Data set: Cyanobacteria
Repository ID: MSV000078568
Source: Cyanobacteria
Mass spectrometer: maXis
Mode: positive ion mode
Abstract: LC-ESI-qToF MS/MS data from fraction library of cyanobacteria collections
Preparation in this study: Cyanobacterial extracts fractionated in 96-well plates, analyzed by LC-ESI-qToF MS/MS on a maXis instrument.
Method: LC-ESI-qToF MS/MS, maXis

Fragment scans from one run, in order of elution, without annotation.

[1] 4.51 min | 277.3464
275.2015(1.00)
121.0987(0.59)
105.0684(0.54)
135.1175(0.44)
149.1311(0.37)
109.1001(0.35)
119.0838(0.35)
259.2046(0.34)
133.0995(0.34)
114.0662(0.32)
159.1165(0.29)
235.1629(0.28)
118.0681(0.25)
198.1149(0.25)
229.1139(0.25)
250.0569(0.24)
259.0497(0.24)
174.1318(0.23)
185.1320(0.23)
195.1324(0.23)
179.0575(0.22)
148.1170(0.22)
163.1449(0.22)
239.1847(0.22)
137.0828(0.21)
191.1204(0.21)
197.9049(0.21)
255.1036(0.21)
160.1166(0.21)
197.1471(0.21)
214.0411(0.21)
131.0829(0.21)
117.0735(0.20)
167.0790(0.20)
173.1273(0.20)
206.0995(0.20)

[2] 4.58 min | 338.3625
273.1873(1.00)
218.1718(0.98)
336.2502(0.98)
257.0707(0.97)
165.1272(0.88)
280.0960(0.82)
184.9461(0.78)
217.1391(0.78)
336.2000(0.76)
312.1519(0.75)
219.1417(0.73)
258.2876(0.73)
320.2288(0.72)
336.2907(0.72)
191.1448(0.71)
119.0839(0.69)
232.1410(0.69)
276.9713(0.69)
248.1691(0.68)
145.0981(0.66)
151.1150(0.66)
171.1005(0.65)
283.1913(0.65)
305.1470(0.65)
321.2337(0.65)
331.2310(0.65)
227.1420(0.63)
291.2399(0.62)
137.0965(0.60)
187.0545(0.60)
262.1841(0.60)
154.1260(0.59)
205.1576(0.57)
292.1940(0.57)
107.0830(0.54)
229.9755(0.54)

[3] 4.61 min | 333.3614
165.0516(1.00)
205.0836(0.67)
146.1040(0.53)
215.1248(0.36)
314.1447(0.35)
187.1551(0.34)
254.9060(0.32)
217.1402(0.31)
160.1238(0.29)
219.1708(0.28)
292.0010(0.28)
243.2073(0.27)
245.1179(0.27)
322.9119(0.27)
331.1352(0.27)
331.2563(0.27)
237.1453(0.27)
255.1348(0.27)
157.1093(0.26)
214.1337(0.26)
297.1643(0.26)
135.1188(0.26)
131.0812(0.25)
175.1068(0.25)
320.1220(0.25)
161.0921(0.25)
189.1721(0.25)
198.9611(0.25)
251.1225(0.25)
164.2055(0.24)
199.1126(0.24)
258.2747(0.24)
318.2188(0.24)
129.9923(0.22)
181.1130(0.22)
254.9314(0.22)

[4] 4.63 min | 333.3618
165.0511(1.00)
201.1476(0.49)
331.1869(0.47)
166.0540(0.43)
221.1162(0.37)
93.0748(0.37)
177.1320(0.34)
315.2494(0.31)
119.0861(0.30)
219.0971(0.30)
174.1005(0.29)
205.0806(0.29)
155.0834(0.28)
248.8496(0.28)
199.1126(0.28)
134.0662(0.26)
151.0880(0.26)
314.1940(0.26)
91.0512(0.25)
125.0984(0.25)
145.1005(0.24)
206.0990(0.24)
267.9597(0.24)
233.1515(0.24)
263.1611(0.24)
297.1917(0.24)
203.1731(0.23)
310.1653(0.23)
331.2707(0.23)
187.1170(0.23)
202.0969(0.23)
245.1161(0.22)
259.1676(0.22)
300.0247(0.22)
197.1522(0.22)
204.9609(0.22)

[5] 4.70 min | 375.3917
373.1908(1.00)
291.9261(0.52)
319.1969(0.47)
191.0732(0.46)
307.2218(0.46)
249.1541(0.45)
176.0743(0.44)
373.2738(0.41)
154.0736(0.40)
273.1500(0.40)
150.0601(0.39)
330.1381(0.39)
191.1062(0.39)
195.1347(0.39)
358.2148(0.39)
248.1398(0.38)
302.1859(0.38)
332.9167(0.38)
338.1393(0.36)
344.2658(0.36)
237.1666(0.35)
279.1576(0.35)
205.0891(0.34)
357.2101(0.34)
133.0613(0.33)
223.1504(0.33)
259.0266(0.33)
308.2200(0.33)
331.1844(0.33)
334.2031(0.33)
335.0621(0.33)
218.9440(0.32)
227.8861(0.32)
249.1101(0.32)
217.0814(0.32)
325.0784(0.32)

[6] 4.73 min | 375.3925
373.1960(1.00)
175.0776(0.48)
263.1251(0.45)
309.0095(0.43)
358.2219(0.43)
193.0869(0.42)
189.1279(0.42)
373.2395(0.41)
261.1569(0.39)
332.2233(0.38)
338.0913(0.37)
133.0978(0.36)
284.0016(0.36)
156.0907(0.35)
169.0981(0.35)
339.3913(0.35)
373.4432(0.35)
201.0852(0.35)
290.1945(0.35)
297.1843(0.35)
191.1031(0.34)
324.1101(0.34)
233.1237(0.33)
251.1236(0.33)
289.1775(0.33)
373.2729(0.33)
91.0511(0.32)
344.1472(0.32)
359.2184(0.32)
361.9180(0.32)
355.1841(0.32)
143.0988(0.31)
275.1625(0.31)
298.1111(0.31)
335.2182(0.30)
359.1451(0.30)

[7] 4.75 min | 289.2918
233.0919(1.00)
273.2214(0.60)
131.0883(0.51)
177.0245(0.46)
147.1157(0.41)
91.0625(0.36)
133.1015(0.33)
141.0805(0.32)
234.1061(0.32)
105.0685(0.30)
155.1079(0.30)
264.0103(0.30)
83.8700(0.29)
90.9923(0.28)
255.1693(0.28)
159.1105(0.28)
247.0634(0.28)
146.1303(0.27)
189.1285(0.27)
228.1834(0.27)
136.9715(0.26)
205.1373(0.26)
232.9659(0.26)
274.2162(0.26)
144.1015(0.25)
191.1032(0.25)
172.1206(0.24)
286.3133(0.24)
134.0729(0.24)
199.1104(0.24)
110.1037(0.23)
152.0677(0.23)
205.1601(0.23)
145.0212(0.23)
173.1244(0.23)
237.2185(0.23)

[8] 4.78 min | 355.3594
289.1781(1.00)
325.1808(0.89)
107.0829(0.72)
335.2192(0.71)
251.1577(0.69)
353.2282(0.62)
326.1888(0.61)
239.1686(0.57)
341.2306(0.54)
279.2074(0.53)
315.2033(0.53)
338.2527(0.53)
223.1325(0.50)
303.1135(0.49)
156.1108(0.48)
337.1204(0.48)
116.9914(0.47)
349.1746(0.47)
171.1225(0.46)
131.0469(0.45)
227.0969(0.45)
155.0957(0.44)
191.1116(0.44)
221.1160(0.44)
225.1193(0.44)
316.1896(0.44)
105.0645(0.42)
131.0857(0.42)
297.1422(0.42)
328.1924(0.42)
145.1013(0.41)
153.0951(0.41)
205.1175(0.41)
261.1829(0.41)
265.1744(0.41)
216.1092(0.40)

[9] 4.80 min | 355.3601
325.1789(1.00)
289.1783(0.18)
199.1295(0.18)
326.1833(0.17)
177.1226(0.15)
353.2370(0.14)
155.1031(0.14)
261.1799(0.13)
335.2220(0.13)
265.1840(0.13)
221.1177(0.12)
149.0542(0.12)
268.1394(0.11)
268.1777(0.11)
243.1803(0.10)
329.1987(0.10)
335.3133(0.09)
313.1542(0.09)
319.2252(0.09)
327.1890(0.09)
119.0469(0.09)
151.1124(0.09)
266.1095(0.09)
223.1532(0.09)
251.1602(0.08)
290.1948(0.08)
307.1864(0.08)
309.2098(0.08)
109.1017(0.08)
129.0660(0.08)
222.1349(0.08)
285.1392(0.08)
300.1520(0.08)
190.9466(0.08)
209.1118(0.08)
218.0939(0.08)

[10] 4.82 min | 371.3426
289.1575(1.00)
292.1844(0.88)
291.1888(0.85)
325.1645(0.65)
369.2256(0.65)
107.0809(0.58)
199.0676(0.52)
310.9611(0.52)
324.2610(0.50)
228.0964(0.48)
355.1336(0.48)
153.0016(0.47)
321.2513(0.47)
158.1184(0.45)
311.1752(0.45)
346.1548(0.45)
276.1340(0.44)
291.0971(0.43)
353.1481(0.43)
204.0503(0.42)
255.1315(0.42)
243.0303(0.42)
257.1024(0.42)
297.0235(0.42)
331.1040(0.42)
159.0806(0.41)
191.1089(0.41)
211.1308(0.41)
258.1851(0.41)
307.1660(0.41)
315.1291(0.41)
319.1223(0.41)
332.2128(0.41)
127.0756(0.40)
153.1271(0.40)
265.1792(0.40)

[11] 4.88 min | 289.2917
155.1106(1.00)
140.1038(0.79)
275.1934(0.67)
157.0891(0.57)
158.1107(0.56)
163.1108(0.56)
152.0529(0.54)
143.1202(0.51)
233.0932(0.50)
175.1109(0.49)
209.1462(0.49)
219.1718(0.49)
229.0889(0.47)
181.0860(0.46)
267.0677(0.46)
147.1084(0.44)
152.9448(0.44)
93.0689(0.44)
157.1091(0.44)
161.1322(0.44)
173.1270(0.44)
234.1000(0.43)
287.1631(0.43)
133.1047(0.42)
107.0849(0.40)
163.1438(0.40)
244.1822(0.40)
60.9706(0.39)
245.1127(0.39)
141.1077(0.37)
147.0698(0.36)
257.1819(0.36)
235.1667(0.35)
247.1979(0.35)
274.2162(0.35)
125.0894(0.34)

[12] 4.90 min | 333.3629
246.1590(1.00)
207.0986(0.85)
287.1630(0.52)
206.1272(0.24)
207.1762(0.19)
247.1606(0.16)
331.1861(0.14)
208.1033(0.13)
189.1638(0.11)
173.0940(0.11)
133.0619(0.10)
315.1902(0.10)
288.1633(0.09)
205.1205(0.09)
151.0732(0.09)
195.1002(0.08)
275.1979(0.08)
271.1682(0.07)
235.1279(0.07)
278.1489(0.06)
208.1768(0.05)
209.1051(0.05)
275.1630(0.05)
246.1199(0.04)
219.1391(0.04)
272.1773(0.04)
121.0254(0.04)

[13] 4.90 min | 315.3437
313.1743(1.00)
264.1203(0.72)
159.1181(0.59)
247.1691(0.59)
165.1321(0.57)
147.1163(0.56)
299.2288(0.50)
125.0560(0.49)
299.3252(0.49)
118.0741(0.48)
171.1197(0.48)
261.1120(0.46)
269.1919(0.45)
298.1800(0.45)
183.0485(0.41)
195.1401(0.41)
221.1515(0.41)
295.1130(0.40)
137.0590(0.39)
225.1251(0.38)
235.1337(0.38)
293.0930(0.38)
257.1437(0.37)
299.1973(0.32)

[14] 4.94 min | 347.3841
275.1989(1.00)
167.1044(0.70)
303.2372(0.70)
290.1544(0.60)
257.1892(0.57)
207.1688(0.55)
341.6978(0.49)
179.0119(0.46)
345.1514(0.45)
147.1159(0.42)
319.1012(0.42)
93.0691(0.40)
329.2135(0.39)
277.2397(0.38)
107.0851(0.36)
325.1771(0.36)
135.0749(0.35)
199.0706(0.35)
285.2744(0.35)
311.1754(0.35)
331.1606(0.34)
151.1052(0.34)
171.1226(0.34)
219.1444(0.34)
281.1993(0.34)
326.7165(0.34)
211.0645(0.33)
243.1639(0.33)
135.0032(0.32)
223.1506(0.32)
287.0650(0.32)
199.1071(0.31)
229.0683(0.31)
317.1707(0.31)
230.0842(0.31)
289.1531(0.31)

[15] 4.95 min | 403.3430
269.2114(1.00)
275.1985(0.36)
321.2428(0.28)
135.1159(0.25)
270.2144(0.22)
303.2314(0.21)
177.1324(0.18)
201.1488(0.18)
276.2024(0.18)
304.2289(0.17)
149.0966(0.17)
237.0891(0.17)
292.2085(0.17)
199.1327(0.16)
230.0782(0.16)
217.1430(0.15)
275.2423(0.15)
310.1129(0.15)
349.1563(0.15)
125.0918(0.14)
159.1209(0.14)
129.0697(0.14)
107.1036(0.14)
247.2047(0.14)
291.0940(0.14)
248.2098(0.13)
151.0734(0.13)
187.1324(0.13)
209.9502(0.13)
233.1911(0.13)
291.1280(0.13)
306.2707(0.13)
356.0043(0.13)
121.0964(0.13)
168.1425(0.13)
206.0791(0.13)

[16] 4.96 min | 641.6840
333.2039(1.00)
287.1613(0.32)
207.0980(0.29)
247.1300(0.17)
315.1912(0.15)
288.1616(0.14)
375.2140(0.12)
334.2089(0.12)
331.1557(0.09)
229.0791(0.09)
208.0986(0.09)
335.2144(0.09)
337.1801(0.07)
349.1659(0.07)
173.0930(0.07)
206.1237(0.07)
350.1646(0.06)
195.0922(0.06)
121.0680(0.06)
262.1326(0.06)
337.1232(0.06)
221.1008(0.05)
358.7237(0.05)
121.0242(0.05)
149.1331(0.05)
241.0804(0.05)
106.0314(0.05)
205.9106(0.05)
290.1815(0.05)
314.1024(0.05)
133.0619(0.05)
376.2164(0.05)
286.1564(0.04)
299.1983(0.04)
317.2076(0.04)
336.2507(0.04)

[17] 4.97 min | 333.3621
207.0989(1.00)
287.1616(0.56)
247.1307(0.29)
206.1271(0.15)
208.1026(0.12)
288.1649(0.11)
315.1912(0.10)
275.2003(0.08)
173.0930(0.07)
207.1322(0.06)
248.1321(0.06)
292.2256(0.05)
257.1919(0.05)
331.1573(0.05)

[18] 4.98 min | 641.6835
333.2024(1.00)
334.2066(0.21)
247.1309(0.20)
207.0979(0.19)
287.1614(0.17)
315.1927(0.14)
206.1260(0.09)
375.2162(0.06)
335.1994(0.06)
316.1986(0.04)
349.1611(0.04)

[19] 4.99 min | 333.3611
207.0977(1.00)
287.1593(0.33)
247.1302(0.29)
206.1264(0.19)
208.0991(0.11)
288.1639(0.10)
315.1923(0.09)
257.1858(0.08)
292.2271(0.07)
173.0907(0.07)
236.1380(0.07)
248.1316(0.07)
151.0715(0.07)
275.1656(0.06)
131.0816(0.06)
252.1697(0.05)
246.1606(0.05)
275.1995(0.05)
133.0610(0.04)
209.1070(0.04)
235.1315(0.04)

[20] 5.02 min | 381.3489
247.0967(1.00)
161.0589(0.31)
215.0711(0.28)
217.0544(0.25)
379.2405(0.23)
229.0857(0.21)
269.0889(0.20)
145.1011(0.19)
96.0879(0.19)
218.0541(0.18)
302.1388(0.18)
364.1454(0.18)
147.0441(0.18)
184.0927(0.18)
328.1578(0.17)
226.0557(0.17)
323.2314(0.17)
235.1266(0.17)
292.1143(0.17)
175.0391(0.16)
335.1364(0.16)
346.2526(0.16)
244.0809(0.16)
243.1338(0.16)
378.2322(0.16)
307.2220(0.15)
310.1438(0.15)
364.1720(0.15)
243.0779(0.15)
362.1700(0.15)
339.1843(0.14)
191.0272(0.14)
313.2015(0.14)
321.2313(0.14)
353.1981(0.14)
156.9928(0.14)

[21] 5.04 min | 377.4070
375.2148(1.00)
247.0974(0.10)
331.1934(0.06)
235.1298(0.06)
253.1453(0.05)
288.1733(0.05)
276.2078(0.04)
301.2062(0.04)
278.1496(0.04)

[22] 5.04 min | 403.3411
275.1981(1.00)
219.1002(0.99)
270.2099(0.73)
269.2095(0.64)
133.1034(0.62)
384.3167(0.60)
94.0723(0.57)
362.1667(0.57)
277.1285(0.55)
321.2372(0.53)
183.1036(0.51)
114.1324(0.48)
265.1027(0.48)
217.0798(0.47)
201.1478(0.46)
243.1590(0.45)
370.1351(0.44)
93.0696(0.42)
107.0897(0.42)
401.2316(0.42)
227.1762(0.41)
167.1413(0.40)
177.1277(0.40)
274.1786(0.40)
303.2304(0.40)
322.2561(0.38)
401.2856(0.38)
205.1216(0.36)
223.1725(0.36)
235.9226(0.36)
253.0556(0.36)
271.2248(0.36)
274.1522(0.36)
205.0333(0.35)
361.1830(0.35)
217.1375(0.33)

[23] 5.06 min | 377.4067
375.2133(1.00)
359.2144(0.08)
331.1864(0.08)
272.1627(0.06)
357.2083(0.06)
143.0879(0.06)
243.0938(0.06)
362.1780(0.06)
291.1463(0.06)
299.2548(0.06)
331.1634(0.06)
135.1218(0.05)
176.0278(0.05)
306.1747(0.05)
361.1828(0.05)
345.2726(0.05)
288.1646(0.05)
313.1948(0.05)
215.0688(0.05)
275.2007(0.05)
275.8084(0.05)
213.0938(0.04)
247.0918(0.04)
253.1416(0.04)
257.0720(0.04)
147.1118(0.04)
277.1847(0.04)
284.0639(0.04)
303.1914(0.04)
330.3244(0.04)
334.9875(0.04)
375.7246(0.04)
224.0144(0.04)
316.1277(0.04)
335.1732(0.04)

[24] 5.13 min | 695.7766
359.2184(1.00)
361.2331(0.99)
360.2228(0.19)
407.2801(0.10)
357.2029(0.09)
362.2353(0.09)
361.3905(0.09)
265.1186(0.08)
135.0777(0.08)
363.2417(0.08)
513.1956(0.08)
227.0620(0.07)
365.2094(0.07)
362.1989(0.07)
376.2923(0.07)
226.9480(0.07)
371.2169(0.07)
315.8692(0.07)
425.1967(0.07)
339.1954(0.07)
494.0147(0.07)
361.0048(0.06)
439.1727(0.06)
279.0858(0.06)
371.1765(0.06)
375.1391(0.06)
465.2545(0.06)
281.1337(0.06)
306.0630(0.06)
362.2761(0.06)
428.2710(0.06)
568.7227(0.06)
646.9875(0.06)
349.1577(0.06)
480.1261(0.06)
621.2609(0.06)

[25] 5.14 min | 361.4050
359.2196(1.00)

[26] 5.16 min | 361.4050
359.2189(1.00)

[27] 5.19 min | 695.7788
361.2345(1.00)
359.2177(0.70)
362.2375(0.19)
360.2243(0.18)
291.1461(0.06)
363.2365(0.05)
592.5641(0.05)
315.1555(0.05)
362.9317(0.05)
243.1091(0.04)
344.1494(0.04)

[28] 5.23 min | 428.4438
361.2329(1.00)
349.0587(0.87)
301.1386(0.38)
359.2151(0.23)
326.1318(0.20)
411.1620(0.20)
329.1337(0.18)
367.0558(0.18)
426.2262(0.17)
235.0052(0.17)
153.0951(0.17)
235.0448(0.16)
109.1018(0.16)
380.8468(0.16)
102.0638(0.16)
147.0795(0.16)
165.0453(0.16)
203.0697(0.16)
282.1039(0.16)
360.9425(0.16)
223.0076(0.15)
263.0899(0.15)
302.1616(0.15)
308.9888(0.15)
319.1897(0.15)
345.2409(0.15)
350.0599(0.15)
207.1399(0.14)
400.2099(0.14)
207.0540(0.14)
312.2957(0.14)
384.2168(0.14)
139.9909(0.14)
158.9626(0.14)
220.1762(0.14)
251.0829(0.14)

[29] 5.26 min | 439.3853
247.0960(1.00)
437.1594(0.58)
404.2450(0.31)
350.1154(0.27)
207.1415(0.26)
184.0699(0.25)
437.2276(0.25)
217.0457(0.24)
297.0777(0.24)
215.0648(0.24)
248.0975(0.24)
334.1623(0.22)
225.1665(0.22)
235.0931(0.21)
357.1942(0.21)
220.0625(0.21)
246.9693(0.20)
245.1404(0.20)
303.2267(0.20)
315.1213(0.20)
374.3123(0.20)
436.2392(0.19)
289.0598(0.19)
299.1079(0.18)
132.0553(0.18)
349.0771(0.18)
423.1366(0.18)
191.0307(0.17)
279.1370(0.17)
398.0031(0.17)
335.0827(0.17)
421.3173(0.17)
173.1294(0.16)
232.0739(0.16)
339.1160(0.16)
364.1619(0.16)

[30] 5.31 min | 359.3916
279.1920(1.00)
271.1309(0.43)
280.1951(0.24)
303.2279(0.12)
357.2032(0.10)
197.1324(0.09)
281.2024(0.08)
279.1186(0.07)
301.1765(0.07)
276.2068(0.06)
295.1669(0.06)
231.1303(0.06)
105.0677(0.06)
179.1753(0.06)
348.2168(0.06)
126.9803(0.06)
183.1009(0.06)
222.1509(0.06)
199.1473(0.05)
308.1510(0.05)
67.0167(0.05)
190.0948(0.05)
311.1304(0.05)
339.1903(0.05)
357.2784(0.05)
96.0925(0.05)
270.1831(0.05)
276.1680(0.05)
213.1488(0.05)
207.0924(0.05)
231.1577(0.05)
275.1967(0.05)
297.1786(0.05)
330.1446(0.05)
235.1069(0.04)
272.1325(0.04)

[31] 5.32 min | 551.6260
313.1670(1.00)
295.1564(0.73)
263.1320(0.62)
281.1416(0.43)
314.1725(0.29)
331.1784(0.24)
296.1621(0.23)
264.1398(0.20)
549.3113(0.19)
293.2059(0.16)
299.1523(0.15)
519.3287(0.11)
251.1278(0.10)
301.1733(0.10)
294.2130(0.09)
283.1368(0.09)
297.1666(0.09)
279.1930(0.09)
523.3511(0.08)
317.1887(0.07)
295.2082(0.07)
315.1671(0.07)
269.2029(0.06)
194.1254(0.06)
265.1397(0.06)
421.1881(0.06)
459.2723(0.06)
529.0121(0.06)
235.0917(0.06)
314.0254(0.06)
439.2628(0.06)
133.0280(0.06)
476.2648(0.06)
280.9231(0.06)
217.1030(0.05)
220.1478(0.05)

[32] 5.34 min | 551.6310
295.1566(1.00)
313.1676(0.97)
263.1312(0.70)
281.1411(0.51)
299.1511(0.21)
296.1609(0.21)
331.1796(0.19)
314.1727(0.17)
264.1329(0.13)
279.1908(0.11)
282.1448(0.10)
251.1309(0.09)
301.1711(0.07)
332.1818(0.06)
549.3054(0.06)
293.2097(0.06)
537.3690(0.04)
519.3311(0.04)

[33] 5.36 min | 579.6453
301.1741(1.00)
323.2163(0.20)
321.1849(0.15)
279.1923(0.12)
321.1334(0.12)
302.1776(0.12)
563.3374(0.11)
165.9644(0.10)
562.3328(0.10)
319.2304(0.08)
131.0837(0.07)
228.0991(0.07)
577.3257(0.07)
221.1424(0.07)
205.1572(0.07)
325.2160(0.07)
270.1160(0.07)
323.1787(0.07)
138.9174(0.06)
289.1138(0.06)
207.1111(0.06)
283.1501(0.06)
544.3131(0.06)
314.1786(0.06)
319.1531(0.06)
161.0088(0.06)
320.2701(0.06)
501.0080(0.06)
546.4808(0.06)
547.3556(0.06)
208.1834(0.06)
191.1033(0.06)
325.1740(0.06)
327.1683(0.06)
341.1520(0.06)
534.3122(0.06)

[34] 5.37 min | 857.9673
301.1745(1.00)
302.1776(0.17)
579.3616(0.12)
580.3633(0.07)
295.1568(0.05)

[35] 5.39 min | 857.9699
301.1747(1.00)
302.1763(0.19)
579.3593(0.10)

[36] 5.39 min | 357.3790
279.1929(1.00)
280.1950(0.13)
190.0947(0.06)

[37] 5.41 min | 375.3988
107.0854(1.00)
373.2667(0.92)
373.2073(0.87)
294.1013(0.77)
118.0832(0.70)
315.1879(0.69)
220.1464(0.68)
295.1532(0.65)
207.1769(0.64)
276.1596(0.60)
176.0215(0.58)
181.1209(0.58)
239.1773(0.58)
341.1225(0.58)
291.1538(0.55)
272.7383(0.53)
163.1008(0.49)
128.9556(0.48)
222.1198(0.48)
208.0714(0.47)
372.1780(0.47)
344.2384(0.45)

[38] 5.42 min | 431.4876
174.0281(1.00)
429.2348(1.00)
428.2445(0.77)
130.0402(0.71)
279.1984(0.50)
429.3873(0.46)
161.0946(0.44)
176.0453(0.44)
189.1390(0.43)
394.2558(0.40)
370.1694(0.38)
149.0918(0.37)
118.0551(0.35)
346.2458(0.34)
412.2379(0.32)

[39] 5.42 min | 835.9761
301.1751(1.00)
579.3608(0.64)
580.3637(0.19)
302.1782(0.17)
581.3666(0.04)

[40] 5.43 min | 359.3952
279.1927(1.00)
280.1956(0.24)
231.0968(0.17)
191.0683(0.14)
357.2029(0.10)
281.1949(0.06)
357.1628(0.06)
213.1182(0.05)
285.1469(0.05)
232.1051(0.05)
276.2130(0.04)
